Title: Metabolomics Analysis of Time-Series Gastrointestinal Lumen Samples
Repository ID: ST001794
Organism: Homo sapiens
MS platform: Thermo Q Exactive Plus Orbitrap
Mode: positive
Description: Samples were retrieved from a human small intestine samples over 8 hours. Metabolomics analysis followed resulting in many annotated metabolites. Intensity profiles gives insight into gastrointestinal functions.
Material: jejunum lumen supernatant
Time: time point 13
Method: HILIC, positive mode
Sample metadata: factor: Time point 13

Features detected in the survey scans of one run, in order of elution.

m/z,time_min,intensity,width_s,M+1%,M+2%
573.3049,6.69,1.1e6,2,31,-
524.3077,6.69,7.9e5,2,32,-
214.1449,6.69,5.4e5,5,-,-
150.1129,6.69,4.9e5,3,-,-
316.2239,6.70,2.4e6,3,17,3
413.2768,6.70,2.2e6,4,24,-
542.2909,6.70,8.9e5,2,28,-
214.0299,6.70,4.4e5,2,-,-
118.0654,6.71,2.4e6,9,-,-
475.1724,6.71,4.9e5,3,24,-
435.2587,6.72,5.5e5,4,23,-
406.1143,6.72,3.9e5,3,21,-
212.1400,6.73,6.2e5,2,-,-
482.2947,6.73,4.6e5,2,27,-
230.1869,6.74,2.0e6,3,12,-
118.0865,6.74,1.8e6,3,-,-
243.1709,6.74,6.7e5,4,16,-
77.0387,6.75,1.3e6,3,-,-
171.1132,6.75,1.0e6,3,9,-
229.1187,6.75,4.1e5,5,-,-
496.3279,6.76,9.2e5,2,28,-
302.2081,6.76,4.2e5,2,-,-
329.1504,6.77,9.4e5,4,20,-
304.1664,6.77,5.3e5,3,22,-
450.1769,6.79,1.1e6,2,31,-
276.1237,6.79,6.4e5,6,15,-
580.3355,6.79,5.7e5,2,34,-
517.2784,6.79,4.8e5,3,28,-
160.1336,6.80,6.8e5,6,10,-
263.1434,6.80,5.4e5,2,13,-
72.0809,6.80,4.9e5,10,-,-
427.2086,6.80,4.1e5,3,20,-
139.1233,6.80,1.4e6,18,-,-
464.2840,6.81,1.1e6,2,25,-
504.2087,6.81,6.0e5,4,31,-
532.2403,6.81,4.5e5,3,27,-
88.0759,6.82,2.4e6,5,-,-
113.1075,6.82,1.6e6,3,-,-
217.0977,6.82,8.5e5,3,13,-
115.1233,6.82,6.4e5,16,-,-
368.1613,6.82,5.5e5,3,24,-
288.1085,6.82,5.4e5,4,-,-
498.3298,6.82,4.5e5,2,33,-
293.1504,6.82,4.2e5,6,-,-
118.0654,6.83,2.4e6,5,-,-
174.1129,6.83,1.1e6,5,9,-
102.1280,6.83,1.0e6,7,-,-
627.3868,6.84,8.8e5,3,26,-
632.3422,6.84,5.0e5,2,-,-
610.3603,6.84,4.1e5,3,43,-
216.1233,6.84,4.1e5,3,-,-
227.1394,6.84,4.0e5,3,-,-
414.1767,6.84,2.4e6,2,21,-
513.3005,6.84,2.2e6,2,37,-
118.0865,6.84,2.1e6,5,-,-
655.4185,6.84,8.0e5,2,46,-
511.3755,6.84,6.6e5,4,29,-
448.3068,6.84,5.9e5,4,31,-
336.1663,6.84,5.8e5,2,-,-
384.1661,6.84,5.4e5,2,-,-
556.3495,6.84,5.1e5,2,-,-
214.0306,6.84,4.7e5,7,-,-
516.2746,6.84,4.5e5,2,-,-
224.1285,6.84,4.3e5,3,9,-
528.3179,6.84,3.8e5,2,29,-
118.0654,6.85,2.1e6,2,-,-
393.2240,6.85,1.6e6,2,15,-
369.1189,6.85,1.3e6,2,-,-
177.0550,6.85,1.2e6,3,10,-
526.2141,6.85,8.0e5,2,-,-
257.1139,6.85,6.6e5,2,-,-
362.2084,6.85,6.1e5,5,26,-
413.1563,6.85,5.8e5,2,-,-
554.2460,6.85,4.7e5,2,-,-
352.1036,6.86,5.2e5,6,-,-
238.0942,6.86,4.4e5,2,-,-
118.0653,6.87,2.1e6,4,-,-
102.1279,6.87,1.0e6,2,-,-
256.0822,6.88,1.1e6,4,10,-
214.1479,6.90,4.9e5,4,-,-
313.1554,6.91,9.7e5,2,22,-
157.0976,6.91,3.9e5,3,-,-
300.1562,6.92,2.8e6,2,12,3
204.1237,6.92,6.3e5,5,6,-
336.1926,6.92,4.1e5,2,-,-
345.2141,6.92,1.9e6,2,20,-
279.1381,6.92,1.0e6,3,16,-
511.2850,6.92,6.8e5,2,30,-
83.0605,6.92,6.3e5,8,-,-
84.9114,6.92,5.9e5,4,-,-
244.0926,6.92,5.0e5,2,-,-
154.0615,6.92,3.9e5,3,-,-
118.0865,6.93,2.5e6,5,-,-
88.0759,6.93,2.2e6,5,-,-
414.1767,6.93,1.7e6,2,-,-
146.1179,6.93,7.3e5,3,-,-
400.0920,6.93,7.0e5,2,-,-
336.1662,6.93,5.5e5,2,-,-
511.3757,6.93,5.3e5,2,37,-
275.1246,6.93,4.6e5,3,-,-
301.1402,6.93,4.3e5,3,-,-
413.1563,6.93,4.2e5,2,-,-
606.4242,6.94,7.0e5,4,34,-
371.1936,6.94,4.4e5,3,21,-
416.2514,6.94,4.2e5,2,-,-
118.0654,6.95,2.5e6,4,-,-
657.4343,6.95,1.5e6,3,42,10
222.1131,6.95,5.4e5,4,9,-
276.1587,6.95,5.1e5,2,-,-
88.0759,6.96,2.3e6,4,-,-
178.0867,6.96,4.3e5,4,-,-
450.3225,6.96,2.8e6,2,29,-
425.2767,6.96,2.5e6,3,26,-
612.3757,6.96,2.2e6,2,36,7
118.0654,6.97,2.9e6,3,-,-
409.1880,6.97,2.1e6,2,27,-
634.3578,6.97,2.0e6,3,34,8
103.0543,6.97,1.1e6,2,-,-
146.0604,6.97,8.2e5,3,-,-
824.5152,6.97,7.8e5,2,-,-
461.2155,6.97,6.7e5,2,-,-
874.5084,6.97,6.1e5,3,48,-
159.0920,6.97,5.1e5,3,18,-
144.0811,6.97,4.9e5,3,-,-
132.0810,6.97,4.7e5,2,-,-
194.0818,6.97,4.2e5,4,-,-
525.2718,6.97,3.8e5,5,-,-
490.2660,6.97,3.8e5,2,30,-
212.1417,6.98,2.7e6,3,-,-
195.1152,6.98,2.1e6,2,-,-
777.4554,6.98,1.0e6,2,47,-
196.1218,6.98,8.5e5,3,-,-
194.1089,6.98,8.0e5,2,-,-
417.2381,6.98,7.1e5,2,-,-
116.1072,6.98,5.5e5,15,-,-
257.1251,6.98,4.5e5,3,-,-
128.1312,6.99,1.9e6,1,17,-
77.0387,6.99,1.7e6,11,-,-
114.0916,6.99,1.4e6,4,11,-
214.0333,6.99,5.4e5,15,-,-
387.2612,6.99,4.0e5,3,-,-
162.0764,6.99,3.9e5,5,-,-
131.0495,6.99,1.2e6,3,-,-
149.0601,6.99,1.0e6,3,-,-
107.0494,6.99,7.9e5,3,-,-
143.0819,6.99,6.5e5,3,-,-
167.0836,6.99,6.1e5,3,-,-
91.0544,6.99,4.9e5,3,-,-
285.1220,6.99,4.7e5,3,-,-
376.1012,6.99,4.4e5,4,20,-
422.2044,6.99,4.4e5,2,-,-
173.1307,7.00,2.0e6,3,-,-
302.1508,7.00,1.2e6,5,20,-
127.1250,7.00,9.5e5,3,-,-
359.2297,7.00,6.6e5,2,-,-
326.2082,7.00,6.3e5,7,-,-
519.1987,7.00,5.7e5,3,30,-
402.2005,7.00,4.7e5,2,-,-
631.3965,7.00,3.8e5,2,40,-
112.0508,7.01,3.0e6,3,5,-
332.2188,7.01,1.5e6,3,16,-
181.0976,7.01,1.4e6,4,12,-
489.2720,7.01,1.0e6,5,26,-
346.2345,7.01,8.5e5,2,-,-
270.1342,7.01,8.3e5,2,12,-
281.1502,7.01,4.1e5,3,-,-
252.1238,7.01,4.0e5,4,-,-
385.2455,7.02,1.2e6,3,23,-
506.2259,7.02,5.6e5,2,33,-
118.0865,7.03,2.4e6,5,-,-
113.1076,7.03,1.9e6,11,-,-
487.1795,7.03,1.4e6,2,-,-
251.1396,7.03,8.4e5,3,19,-
611.2608,7.03,4.3e5,1,-,-
583.3425,7.03,4.1e5,2,-,-
350.1718,7.03,3.8e5,3,24,-
282.0494,7.04,2.6e6,2,-,-
292.1749,7.04,1.8e6,2,37,-
301.0957,7.04,1.3e6,2,-,-
226.1556,7.04,1.0e6,2,14,-
370.1748,7.04,7.2e5,1,-,-
318.1919,7.04,6.6e5,3,-,-
573.3046,7.04,6.4e5,2,26,-
153.0662,7.04,5.9e5,3,-,-
273.0492,7.04,5.2e5,2,-,-
392.0751,7.04,4.4e5,2,-,-
240.1237,7.05,1.3e6,3,17,-
267.0861,7.05,8.8e5,2,-,-
83.0605,7.05,6.2e5,8,-,-
112.8960,7.05,4.6e5,2,-,-
241.9985,7.05,4.3e5,2,-,-
113.1075,7.06,2.0e6,6,-,-
190.0269,7.06,1.0e6,3,8,10
431.2873,7.06,3.8e5,3,21,-
156.0425,7.08,5.5e5,4,-,-
290.8480,7.09,2.8e6,4,3,27
252.0461,7.09,2.5e6,5,9,9
206.8865,7.09,1.5e6,4,-,-
458.7709,7.09,6.9e5,4,-,-
216.1233,7.09,6.4e5,3,-,-
542.7326,7.09,6.2e5,3,-,-
330.1919,7.09,6.0e5,4,19,-
374.8095,7.09,4.9e5,4,-,-
88.0759,7.10,2.2e6,4,-,-
249.1275,7.10,7.4e5,3,14,-
118.0654,7.11,2.0e6,4,-,-
291.9758,7.11,1.0e6,2,-,-
432.3119,7.11,9.4e5,2,25,-
612.3757,7.11,7.8e5,2,27,-
375.9373,7.11,6.9e5,3,-,-
414.3013,7.11,6.3e5,2,35,-
450.3225,7.11,5.5e5,2,38,-
650.3315,7.11,4.6e5,2,36,-
459.8989,7.11,4.1e5,2,-,-
767.3515,7.12,6.7e5,2,33,-
377.0650,7.12,5.3e5,2,-,-
141.1587,7.14,1.6e6,3,-,-
218.0770,7.14,8.3e5,3,-,-
646.3422,7.14,5.8e5,7,35,-
95.1531,7.14,4.4e5,3,-,-
118.0865,7.14,1.8e6,4,-,-
198.1130,7.15,4.7e5,4,-,-
118.0654,7.16,2.0e6,5,-,-
645.3389,7.16,1.7e6,7,-,-
683.2947,7.16,1.1e6,5,35,21
182.0583,7.16,6.8e5,3,-,-
122.0637,7.16,5.6e5,2,-,-
88.0759,7.17,2.2e6,12,-,-
214.1453,7.17,5.2e5,8,-,-
280.1748,7.17,4.1e5,2,-,-
475.1723,7.18,5.9e5,3,25,-
488.3090,7.18,5.9e5,2,23,-
88.1123,7.18,5.7e5,28,-,-
405.2175,7.19,1.2e6,2,18,-
360.1926,7.20,1.6e6,4,18,-
443.1734,7.20,1.3e6,3,17,10
267.1113,7.20,1.0e6,3,11,-
141.0007,7.21,2.1e6,47,-,-
102.1280,7.21,1.4e6,10,-,-
115.1233,7.21,1.1e6,19,-,-
228.0871,7.21,1.0e6,3,14,-
116.1072,7.21,7.9e5,11,-,-
184.0973,7.21,7.5e5,4,5,-
72.0809,7.21,6.8e5,20,-,-
144.9825,7.21,4.6e5,50,-,-
295.1661,7.22,5.2e5,3,19,-
118.0865,7.22,2.8e6,5,-,-
767.3516,7.22,1.0e6,3,39,-
180.1023,7.22,6.4e5,5,11,-
214.1491,7.22,4.7e5,6,-,-
139.1233,7.23,2.4e6,26,-,-
326.1485,7.23,8.4e5,2,12,-
281.1502,7.23,4.2e5,5,19,-
288.1925,7.24,5.7e5,3,-,-
771.3829,7.25,9.0e5,2,46,11
769.3666,7.25,5.1e5,6,47,-
290.1176,7.25,4.1e5,2,-,-
202.1443,7.25,4.0e5,4,-,-
118.0650,7.26,1.9e6,4,-,-
210.1131,7.26,4.6e5,3,-,-
130.0865,7.26,4.2e5,2,-,-
139.1233,7.27,2.7e6,4,-,-
113.1076,7.27,2.3e6,13,-,-
206.1360,7.27,4.9e5,2,-,-
250.1657,7.27,3.9e5,4,-,-
152.0710,7.28,6.1e5,4,-,-
133.1054,7.29,2.1e6,1,16,-
140.0684,7.29,5.4e5,3,-,-
156.0424,7.29,4.7e5,3,-,-
119.0835,7.30,1.0e6,3,-,-
235.1658,7.30,7.2e5,3,-,-
244.2224,7.30,7.2e5,2,-,-
128.1404,7.30,4.7e5,3,-,-
214.0338,7.30,4.6e5,18,-,-
237.0876,7.30,4.1e5,3,-,-
126.1368,7.30,1.4e6,3,-,-
251.1373,7.30,9.7e5,4,-,-
176.1397,7.30,8.9e5,4,-,-
69.0701,7.30,5.6e5,3,-,-
541.2668,7.30,5.2e5,3,43,-
185.1962,7.31,5.9e5,3,-,-
116.0708,7.31,4.9e5,8,-,-
249.1276,7.31,4.2e5,3,-,-
141.1587,7.32,1.3e6,3,-,-
196.0974,7.32,1.2e6,4,9,-
95.1531,7.32,6.2e5,3,-,-
118.0655,7.33,2.0e6,8,-,-
116.1073,7.33,8.5e5,8,-,-
115.0869,7.33,7.5e5,3,-,-
695.3795,7.33,4.4e5,2,-,-
238.1080,7.33,1.6e6,3,14,-
586.3363,7.33,9.6e5,3,27,-
240.1237,7.33,5.9e5,8,-,-
314.2082,7.33,4.8e5,8,-,-
284.0997,7.34,9.8e5,3,-,-
228.1236,7.34,7.9e5,6,-,-
514.3248,7.34,5.9e5,4,26,-
113.1076,7.35,2.2e6,3,-,-
102.1280,7.36,1.4e6,7,-,-
145.1056,7.37,2.3e6,3,8,-
115.1233,7.37,1.4e6,3,-,-
98.0967,7.37,1.3e6,3,-,-
330.1667,7.37,1.7e6,3,16,-
326.2083,7.37,7.1e5,26,19,-
375.2248,7.37,4.4e5,3,18,-
249.1275,7.38,1.4e6,3,10,-
479.2988,7.38,1.0e6,7,29,-
214.1454,7.38,4.2e5,6,-,-
281.1504,7.39,2.3e6,3,17,-
88.0759,7.39,2.2e6,12,-,-
224.1135,7.39,1.4e6,4,7,-
246.0955,7.39,7.3e5,4,11,-
276.1350,7.39,3.9e5,3,-,-
237.1240,7.40,2.5e6,4,14,-
160.1084,7.40,4.7e5,3,-,-
255.1346,7.41,2.6e6,3,12,-
129.1217,7.41,2.2e6,3,7,-
277.1167,7.41,8.9e5,3,-,-
115.1233,7.42,1.6e6,2,-,-
514.3250,7.42,8.4e5,2,30,-
330.2032,7.42,5.8e5,8,14,-
447.2249,7.42,5.1e5,8,-,-
536.3071,7.42,4.9e5,2,-,-
318.2032,7.42,4.6e5,2,-,-
112.0952,7.42,4.1e5,5,-,-
139.1233,7.43,3.0e6,20,-,-
141.1389,7.43,8.0e5,34,-,-
145.1703,7.43,7.0e5,30,-,-
240.1237,7.45,1.9e6,3,13,-
102.1280,7.45,1.5e6,15,-,-
220.0974,7.45,1.5e6,3,14,-
72.0810,7.46,8.2e5,8,-,-
212.1289,7.46,9.9e5,5,15,-
198.1131,7.48,7.0e5,3,10,-
214.1478,7.48,5.0e5,9,7,-
332.2190,7.48,4.1e5,3,18,-
366.1556,7.49,1.7e6,2,18,-
172.1084,7.49,6.2e5,3,-,-
352.1873,7.49,5.7e5,3,18,-
216.1235,7.49,5.1e5,3,18,-
282.1204,7.51,2.1e6,3,13,-
628.3706,7.51,7.9e5,2,35,-
466.3174,7.51,7.0e5,2,-,-
244.1121,7.52,2.3e6,3,10,-
645.3966,7.52,1.1e6,2,36,-
650.3526,7.52,1.0e6,2,28,-
267.1347,7.52,5.8e5,8,14,-
425.1930,7.52,3.9e5,3,-,-
276.1351,7.53,1.6e6,2,-,-
104.0531,7.53,1.1e6,2,-,-
623.3780,7.53,8.4e5,4,-,-
645.3598,7.53,8.1e5,5,36,-
529.2954,7.53,7.3e5,2,28,-
196.1087,7.53,6.0e5,3,-,-
298.1164,7.53,5.6e5,2,-,-
194.0229,7.53,4.6e5,3,-,-
138.5026,7.53,4.3e5,2,-,-
139.0523,7.54,2.1e6,3,-,-
393.1376,7.54,9.3e5,4,-,-
275.1034,7.54,8.8e5,2,-,-
94.0653,7.54,6.7e5,3,-,-
141.0824,7.54,6.2e5,3,-,-
93.0574,7.54,5.6e5,3,-,-
157.1027,7.54,4.6e5,3,-,-
176.0112,7.54,4.3e5,3,-,-
113.1076,7.55,2.4e6,11,-,-
214.0813,7.55,1.1e6,2,-,-
160.0972,7.56,2.0e6,4,-,-
138.0627,7.57,1.4e6,4,-,-
115.1233,7.57,1.5e6,5,-,-
279.1347,7.57,1.4e6,9,-,-
407.1170,7.57,8.9e5,6,-,-
167.0820,7.57,6.7e5,3,-,-
259.1062,7.57,6.6e5,2,-,-
446.2618,7.57,5.9e5,3,-,-
70.0653,7.58,9.9e5,8,-,-
88.0759,7.60,2.0e6,8,-,-
118.0654,7.60,1.6e6,5,-,-
433.2376,7.60,1.2e6,3,20,-
390.1169,7.60,7.5e5,2,31,-
301.1169,7.60,4.2e5,9,-,-
389.2403,7.60,4.1e5,2,-,-
413.1930,7.60,4.1e5,2,-,-
86.0602,7.60,1.4e6,3,-,-
103.0868,7.60,8.3e5,3,-,-
385.1615,7.60,6.7e5,2,-,-
289.1403,7.60,4.1e5,3,-,-
311.1222,7.61,9.8e5,3,-,-
214.1488,7.62,4.2e5,4,-,-
255.0982,7.62,3.8e5,6,-,-
187.1082,7.63,2.5e6,3,9,-
70.0653,7.63,1.0e6,3,7,-
211.0696,7.64,1.1e6,2,14,-
281.1504,7.64,6.4e5,2,17,-
376.1877,7.64,5.7e5,8,21,-
194.1181,7.64,1.8e6,15,-,-
351.0325,7.64,1.3e6,2,14,-
549.3023,7.64,6.3e5,3,22,-
234.1454,7.64,4.8e5,2,-,-
247.1117,7.64,4.7e5,3,9,-
